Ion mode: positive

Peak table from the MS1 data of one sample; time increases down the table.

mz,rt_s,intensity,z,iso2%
223.997,663,8.1e0,-,-
507.270,663,4.1e0,-,-
282.916,663,3.0e0,-,-
186.965,664,3.8e1,-,-
278.227,664,2.3e1,-,-
101.512,664,4.1e0,-,-
204.981,664,3.0e0,-,-
158.005,665,1.5e1,-,-
333.131,665,5.1e0,-,-
493.081,665,3.0e0,-,-
479.309,666,3.6e1,-,-
351.155,666,6.8e0,-,-
100.968,666,3.1e0,-,-
452.244,666,1.3e1,-,-
274.855,667,4.1e0,-,-
100.512,667,2.7e1,-,-
334.248,667,2.5e1,-,-
240.111,667,8.1e0,-,-
110.519,667,8.1e0,-,-
542.323,667,7.1e0,-,-
163.996,667,6.1e0,-,-
139.991,668,3.1e1,-,-
335.269,668,1.2e1,-,-
505.261,668,3.4e1,-,-
241.887,668,2.2e1,-,-
156.964,668,4.1e0,-,-
204.981,668,3.0e0,-,-
368.299,668,2.0e0,-,-
178.993,669,5.1e0,-,-
128.955,669,3.0e1,-,-
635.213,669,2.2e1,-,-
144.983,669,7.1e0,-,-
111.982,670,1.8e1,-,-
1961.108,670,2.0e0,-,-
143.965,670,2.4e1,-,-
619.281,670,8.3e0,-,-
440.278,670,4.1e0,-,-
413.223,671,6.1e0,-,-
115.968,671,2.1e1,-,-
182.963,671,1.1e1,-,-
274.855,671,4.1e0,-,-
157.075,671,2.0e0,-,-
487.244,672,1.7e1,-,-
101.074,672,8.1e0,-,-
125.966,672,6.8e0,-,-
195.997,672,4.1e0,-,-
102.513,672,5.1e0,-,-
153.979,673,8.4e0,-,-
114.980,673,6.1e0,-,-
503.178,673,2.0e0,-,-
471.139,673,6.1e0,-,-
115.965,674,2.3e1,-,-
596.341,674,5.7e0,-,-
110.020,674,3.4e1,-,-
261.231,674,1.2e1,-,-
141.002,674,8.1e0,-,-
113.020,675,1.5e1,-,-
538.338,675,3.0e0,-,-
272.890,675,3.0e0,-,-
184.986,675,2.8e1,-,-
523.288,675,1.6e1,-,-
497.305,675,8.1e0,-,-
503.178,675,2.0e0,-,-
128.958,676,3.2e1,-,-
488.253,676,2.5e1,-,-
126.958,676,5.1e0,-,-
569.272,676,4.1e0,-,-
337.279,676,1.9e1,-,-
528.237,676,1.2e1,-,-
577.225,677,6.1e0,-,-
211.037,677,4.1e0,-,-
186.965,678,3.7e1,-,-
560.209,678,1.1e1,-,-
229.049,678,1.1e1,-,-
101.075,678,7.1e0,-,-
581.262,678,6.1e0,-,-
115.969,678,2.4e1,-,-
130.971,678,2.4e1,-,-
545.207,678,2.0e0,-,-
117.936,679,2.0e0,-,-
139.989,679,3.3e1,-,-
527.242,679,2.1e1,-,-
559.178,679,1.8e1,-,-
127.970,679,5.1e0,-,-
337.283,680,1.5e1,-,-
467.133,680,1.1e1,-,-
144.992,680,7.6e0,-,-
282.096,680,5.1e0,-,-
529.277,680,1.5e1,-,-
460.289,680,9.1e0,-,-
507.280,681,1.8e1,-,-
139.994,681,3.2e1,-,-
334.247,681,2.0e1,-,-
241.881,681,1.9e1,-,-
112.956,682,1.3e1,-,-
636.228,682,1.0e1,-,-
117.962,682,1.1e1,-,-
243.894,682,7.1e0,-,-
635.210,683,2.9e1,-,-
128.954,683,2.3e1,-,-
101.009,683,5.1e0,-,-
186.966,683,3.6e1,-,-
114.971,683,5.1e0,-,-
470.133,683,4.1e0,-,-
637.210,684,1.3e1,-,-
111.522,684,2.5e1,-,-
241.886,684,1.5e1,-,-
158.005,684,1.3e1,-,-
452.253,685,2.4e1,-,-
537.310,685,2.0e1,-,-
100.014,685,1.0e1,-,-
521.179,685,5.1e0,-,-
143.966,685,1.8e1,-,-
452.246,686,1.7e1,-,-
336.263,686,1.5e1,-,-
635.219,686,2.7e1,-,-
156.979,686,1.4e1,-,-
287.637,687,8.1e0,-,-
524.281,687,6.2e0,-,-
638.212,687,5.1e0,-,-
186.962,688,3.5e1,-,-
568.236,688,1.1e1,-,-
637.196,688,1.1e1,-,-
527.246,689,1.5e1,-,-
117.959,689,8.1e0,-,-
156.962,689,4.1e0,-,-
111.521,689,2.5e1,-,-
467.126,690,6.1e0,-,-
113.016,691,1.6e1,-,-
338.280,691,1.3e1,-,-
337.276,691,2.9e1,-,-
112.521,692,1.6e1,-,-
165.996,692,1.0e1,-,-
309.049,692,5.1e0,-,-
537.311,692,2.5e1,-,-
143.961,692,2.4e1,-,-
241.897,692,1.7e1,-,-
258.886,692,7.1e0,-,-
130.970,693,2.3e1,-,-
508.283,693,7.1e0,-,-
127.964,693,2.0e0,-,-
109.029,693,2.0e0,-,-
130.965,693,2.1e1,-,-
597.311,693,2.1e1,-,-
186.968,694,3.8e1,-,-
100.966,694,5.1e0,-,-
113.519,694,3.0e0,-,-
128.954,694,3.2e1,-,-
130.011,694,9.1e0,-,-
284.911,694,8.1e0,-,-
333.251,695,3.6e1,-,-
508.305,695,6.1e0,-,-
166.993,695,2.0e0,-,-
114.014,695,4.1e0,-,-
260.900,695,3.0e0,-,-
538.328,696,1.1e1,-,-
117.962,696,1.1e1,-,-
467.122,696,8.1e0,-,-
241.200,696,3.0e0,-,-
143.052,696,2.0e0,-,-
597.313,696,1.2e1,-,-
115.965,697,2.0e1,-,-
141.006,697,1.2e1,-,-
224.004,697,6.1e0,-,-
101.011,697,7.1e0,-,-
114.962,697,5.3e0,-,-
109.521,697,5.1e0,-,-
546.373,697,3.0e0,-,-
113.020,698,1.6e1,-,-
101.069,698,7.1e0,-,-
174.956,698,4.1e0,-,-
139.992,698,3.7e1,-,-
130.970,698,2.3e1,-,-
159.960,698,1.4e1,-,-
354.291,698,1.1e1,-,-
559.182,698,1.0e1,-,-
623.119,698,3.0e0,-,-
479.300,699,3.3e1,-,-
182.994,699,1.1e1,-,-
259.205,699,9.1e0,-,-
597.341,699,1.4e1,-,-
241.887,700,1.7e1,-,-
527.251,700,9.1e0,-,-
287.124,700,3.0e0,-,-
261.230,701,1.7e1,-,-
154.993,701,1.4e1,-,-
112.520,701,2.1e1,-,-
560.189,701,6.1e0,-,-
571.226,702,7.1e0,-,-
634.250,702,3.0e0,-,-
311.030,702,2.0e0,-,-
100.018,703,1.0e1,-,-
101.512,703,6.1e0,-,-
489.275,703,2.4e1,-,-
130.017,703,5.1e0,-,-
721.246,703,2.0e0,-,-
176.971,704,5.1e0,-,-
141.001,704,1.7e1,-,-
113.013,704,1.5e1,-,-
101.507,704,5.4e0,-,-
